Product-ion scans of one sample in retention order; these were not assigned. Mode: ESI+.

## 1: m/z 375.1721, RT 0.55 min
strong (>30%): 205.0804
medium (5-30%): 161.0542 193.0805 249.1055 358.1022
weak (<5%): 151.0721 206.0844 335.1650

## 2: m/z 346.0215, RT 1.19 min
strong (>30%): 346.0213
medium (5-30%): 102.0912
weak (<5%): 81.0696 123.1165 243.0732

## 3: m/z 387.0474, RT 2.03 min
strong (>30%): 387.0469
medium (5-30%): 214.1073 247.1675 255.0080 316.0391
weak (<5%): 94.9685 149.1121 243.0061 323.0021

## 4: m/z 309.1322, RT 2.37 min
strong (>30%): 109.0646 203.1062 235.1323 263.1272 309.1304
medium (5-30%): 69.0334 137.0595 155.0700 157.1008 165.0906 175.1113 189.0906 189.1268 204.1097 217.1219 221.1166 231.1009 245.1166 264.1308 273.1115 291.1221
weak (<5%): 193.1219

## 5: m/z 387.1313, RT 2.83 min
strong (>30%): 231.0531 249.0638 387.1293
medium (5-30%): 136.0616 149.0317 151.0725 187.0641 213.0426 232.0568 249.1067 254.0687
weak (<5%): 70.0652 72.0807 89.0598 105.0697 139.0725 173.1324 205.0774 214.1062 241.0618 250.0674 294.0832

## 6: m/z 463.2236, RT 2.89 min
strong (>30%): 249.1064
medium (5-30%): 205.0804 237.1065 463.2238
weak (<5%): 250.1092

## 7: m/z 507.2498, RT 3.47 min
strong (>30%): 249.1064 337.1584 507.2494
medium (5-30%): 205.0805 281.1325 293.1324 325.1582
weak (<5%): 245.0684 250.1094 261.1062 338.1618 475.2229

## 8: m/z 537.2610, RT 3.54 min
strong (>30%): 249.1065
medium (5-30%): 151.0723 217.0803 250.1092 261.1065 281.1326 293.1324 337.1586 443.1971 475.2237 507.2500
weak (<5%): 161.0542 173.0541 205.0804 325.1582 476.2270 508.2520

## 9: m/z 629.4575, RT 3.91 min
strong (>30%): 629.4572
medium (5-30%): 611.4466
weak (<5%): 324.1237 330.1650 342.1327 344.1426 612.4495

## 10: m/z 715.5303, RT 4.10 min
strong (>30%): 715.5300
medium (5-30%): 697.5192
weak (<5%): 416.2119 698.5234

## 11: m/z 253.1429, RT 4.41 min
strong (>30%): 69.0698 97.0646 125.0958 137.0594 165.0542 201.0753 235.1314 253.1406
medium (5-30%): 55.0180 93.0697 107.0853 109.0646 111.0802 133.1009 139.0751 155.0699 156.0732 163.1478 169.0856 177.0880 179.1062 183.0648

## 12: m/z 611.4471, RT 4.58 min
strong (>30%): 611.4462
medium (5-30%): 593.4370
weak (<5%): 287.1997 415.2829 594.4402

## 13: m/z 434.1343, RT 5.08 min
strong (>30%): 232.0988 310.0964 326.0912 357.1334 358.1366 367.1176 385.1282
medium (5-30%): 171.0396 233.1026 270.1018 271.0847 273.2115 286.0967 298.0965 299.0759 311.1038 327.0944 329.1390 339.1241 368.1219 386.1317 393.2045

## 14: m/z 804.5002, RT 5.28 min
strong (>30%): 312.1473 330.1578 549.3199
medium (5-30%): 294.1358 313.1506 335.1632 550.3232
weak (<5%): 258.1371 331.1612 353.1736 477.2979 590.3460

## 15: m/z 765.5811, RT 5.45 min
strong (>30%): 765.5808
medium (5-30%): 747.5714
weak (<5%): 748.5745

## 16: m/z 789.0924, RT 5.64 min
strong (>30%): 199.0707 314.1124
medium (5-30%): 181.0602 201.0652 232.0987 233.1064 254.0914 268.1072 286.1177 296.1020 298.1175 410.0282 413.1592
weak (<5%): 86.0597 139.0498 153.0653 183.0547 200.0742 297.1055 315.1157 392.0173 707.1374

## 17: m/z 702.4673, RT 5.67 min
strong (>30%): 60.0445 316.2835
medium (5-30%): 280.2627 298.2731 317.2867
weak (<5%): 81.0697 95.0853 109.1010

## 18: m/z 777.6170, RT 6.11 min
strong (>30%): 777.6164
weak (<5%): 759.6074

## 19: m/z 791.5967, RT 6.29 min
strong (>30%): 729.5973 730.6008 791.5971
medium (5-30%): 711.5871 773.5850
weak (<5%): 72.0798 109.1009 579.4567 712.5897 774.5877

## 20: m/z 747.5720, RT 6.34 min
strong (>30%): 747.5711
medium (5-30%): 729.5607
weak (<5%): 95.0853 109.1009 730.5648

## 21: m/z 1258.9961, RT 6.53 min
strong (>30%): 433.2909 520.3593
medium (5-30%): 417.2961 434.2943 521.3627
weak (<5%): 418.2996

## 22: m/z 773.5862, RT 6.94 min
strong (>30%): 251.1611 773.5868
medium (5-30%): 207.1350 208.1429 293.2080 337.2340 379.2807 423.3069 451.3381 465.3539 509.3799 519.4007 520.4063 589.4423 601.4788 645.5048 755.5757 756.5791
weak (<5%): 252.1649 424.3104 510.3845 741.5607

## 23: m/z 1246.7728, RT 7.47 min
strong (>30%): 255.1329 326.2059 368.2162 467.2842 651.4042 736.4566 1246.7601
medium (5-30%): 86.0597 199.1433 227.1381 327.2090 369.2183 425.2740 453.2689 468.2873 566.3521 567.3552 652.4072 737.4595 835.5244 836.5261 1186.7396

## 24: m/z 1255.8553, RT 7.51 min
strong (>30%): 253.1537 352.2216 370.2320 483.3159 568.3679 681.4506
medium (5-30%): 156.1377 184.1326 187.1071 199.1435 271.1644 300.1905 310.1750 324.2267 328.1855 353.2246 441.2690 484.3188 526.3214 569.3712 682.4542 794.5341

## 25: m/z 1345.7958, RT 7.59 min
strong (>30%): 1345.7941
medium (5-30%): 1285.7715
weak (<5%): 364.2190 462.2668 477.3029 504.3136 562.3546 658.3867 718.4073 719.4088 778.4274 788.4845 789.4877 901.5682 946.5888 1029.6271 1158.6699 1225.7494 1226.7498 1267.7571 1286.7731 1327.7843

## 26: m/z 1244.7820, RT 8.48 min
strong (>30%): 1244.7805
medium (5-30%): 758.5101 1184.7598
weak (<5%): 334.2086 447.2920 474.3027 532.3452 645.4274 647.4067 732.4598 759.5140 803.5313 829.5475 886.5681 887.5684 955.5907 1015.6113 1016.6113 1082.6899 1083.6914 1142.7117 1185.7635

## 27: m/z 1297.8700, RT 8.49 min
strong (>30%): 239.1383 338.2063 356.2167 469.3004 554.3526 667.4365
medium (5-30%): 170.1170 199.1436 257.1488 300.1906 310.2115 328.2219 339.2091 357.2193 470.3033 555.3556 568.3684 569.3716 668.4396 780.5193
weak (<5%): 187.1072 1079.6675

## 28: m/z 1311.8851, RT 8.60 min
strong (>30%): 253.1538 352.2216 370.2320 483.3159 568.3680 681.4508
medium (5-30%): 156.1377 184.1326 187.1071 199.1435 271.1644 300.1906 324.2269 353.2246 371.2351 385.2431 484.3188 569.3710 682.4538 794.5342
weak (<5%): 159.1122 1093.6832

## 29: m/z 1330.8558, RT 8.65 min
strong (>30%): 1330.8557
medium (5-30%): 1228.7852
weak (<5%): 364.2194 477.3028 504.3127 576.3704 647.4072 689.4533 802.5364 847.5570 848.5473 873.5744 930.5949 958.6188 1060.6935 1101.6838 1126.7170 1127.7172 1210.7744 1229.7863 1312.8436 1313.8452

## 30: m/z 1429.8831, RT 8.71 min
strong (>30%): 1429.8812
medium (5-30%): 1327.8190
weak (<5%): 338.2061 350.2032 356.2167 462.2671 463.2874 490.3045 562.3542 658.3863 760.4526 788.4839 862.5208 901.5691 946.5879 972.6046 1029.6278 1200.7186 1225.7496 1226.7479 1328.8223 1411.8679

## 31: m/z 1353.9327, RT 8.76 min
strong (>30%): 253.1538 366.2371 384.2477 497.3316 582.3839 695.4666
medium (5-30%): 156.1377 184.1326 199.1435 201.1227 271.1644 314.2064 338.2425 352.2215 370.2321 399.2583 483.3163 498.3347 583.3866 696.4693 808.5503 1107.6975

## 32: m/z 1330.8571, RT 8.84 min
strong (>30%): 1330.8552
medium (5-30%): 1228.7850 1229.7863
weak (<5%): 378.2346 491.3182 518.3292 576.3703 647.4066 689.4529 802.5363 847.5567 873.5726 930.5947 958.6146 1060.6948 1101.6842 1126.7163 1127.7172 1210.7740 1300.8434 1312.8446 1313.8451

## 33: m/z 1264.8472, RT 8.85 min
strong (>30%): 184.1326 255.1694 340.2216 453.3055 538.3582 651.4411
medium (5-30%): 156.1376 199.1435 256.1725 270.1803 312.2270 341.2246 354.2372 368.2528 454.3083 481.3367 539.3612 552.3740 580.4045 652.4439 764.5236
weak (<5%): 467.3211

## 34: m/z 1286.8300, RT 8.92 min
strong (>30%): 1286.8276
medium (5-30%): 758.5103 886.5685 1082.6897 1184.7598
weak (<5%): 334.2086 447.2920 474.3028 532.3450 577.3663 645.4274 647.4067 732.4603 759.5179 803.5312 829.5477 887.5677 955.5897 983.5861 1057.6584 1083.6915 1185.7623

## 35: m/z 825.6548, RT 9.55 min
strong (>30%): 723.5868 724.5900 825.6551

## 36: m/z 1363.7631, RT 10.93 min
strong (>30%): 412.1556 484.2127 1363.7639
medium (5-30%): 236.0887 380.2182 410.1408 430.1663 465.1292 485.2201 501.2159 502.2233 525.2399 607.2449 697.3103 769.3816 823.4306 841.4409 869.4745 912.4899 913.4913 934.4760 935.4789

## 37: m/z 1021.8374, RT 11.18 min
strong (>30%): 741.5970 1021.8366
medium (5-30%): 742.6007
weak (<5%): 723.5869

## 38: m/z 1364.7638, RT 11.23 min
strong (>30%): 484.2127 701.4066 702.4096 1364.7673
medium (5-30%): 236.0889 412.1558 413.1587 430.1664 485.2159 501.2143 502.2230 503.2284 525.2404 697.3107 769.3837 770.3893 841.4386 842.4429 869.4682 912.4891 913.4930 935.4782

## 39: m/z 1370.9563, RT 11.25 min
strong (>30%): 439.2016 495.2642 551.3270 607.3889 663.4509 664.4543
medium (5-30%): 383.1394 440.2050 496.2677 552.3304 608.3923 665.4571 708.5078
weak (<5%): 327.0764 384.1418 497.2708 553.3331 609.3941

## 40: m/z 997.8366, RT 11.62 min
strong (>30%): 741.5973 997.8375
medium (5-30%): 742.6006
weak (<5%): 119.0837 723.5847

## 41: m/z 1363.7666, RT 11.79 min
strong (>30%): 412.1559 484.2132 1363.7642
medium (5-30%): 236.0890 380.2182 410.1399 412.2811 430.1660 440.1885 465.1321 485.2190 501.2166 502.2238 525.2397 607.2451 697.3135 769.3831 841.4419 869.4730 912.4914 934.4726 935.4802

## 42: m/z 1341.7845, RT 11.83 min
strong (>30%): 412.1559 484.2130 501.2168 502.2235 525.2393 841.4414 912.4910 913.4941
medium (5-30%): 410.1388 412.2811 430.1670 440.1874 453.1812 465.1302 483.2046 485.2205 697.3094 769.3841 823.4315 842.4412 869.4720 894.4813

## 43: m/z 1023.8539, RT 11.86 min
strong (>30%): 741.5973 1023.8532
medium (5-30%): 742.6006
weak (<5%): 723.5872

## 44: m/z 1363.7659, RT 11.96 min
strong (>30%): 412.1557 484.2130 1363.7638
medium (5-30%): 236.0887 380.2182 410.1383 430.1664 440.1880 465.1310 483.2060 501.2161 502.2235 525.2401 607.2428 609.2952 697.3114 769.3848 841.4398 869.4725 912.4904 934.4745 935.4832

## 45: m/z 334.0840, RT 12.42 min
strong (>30%): 270.0417 288.0523 293.0576
medium (5-30%): 158.9736 252.0306 269.0099 294.0611 311.0681 334.0842
weak (<5%): 176.9841 224.0363 271.0468 287.0206 289.0576 292.0259 294.0378

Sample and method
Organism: Alternaria
Mass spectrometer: Q Exactive
Study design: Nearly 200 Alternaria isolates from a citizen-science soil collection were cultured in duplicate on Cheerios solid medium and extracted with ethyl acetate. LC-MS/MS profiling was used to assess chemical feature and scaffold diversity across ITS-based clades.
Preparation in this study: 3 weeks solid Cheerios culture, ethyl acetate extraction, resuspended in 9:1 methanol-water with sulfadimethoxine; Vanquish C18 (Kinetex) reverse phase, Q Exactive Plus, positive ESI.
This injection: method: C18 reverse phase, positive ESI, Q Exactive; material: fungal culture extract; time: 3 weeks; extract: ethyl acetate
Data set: Chemical and Genetic Fungal Diversity
Accession: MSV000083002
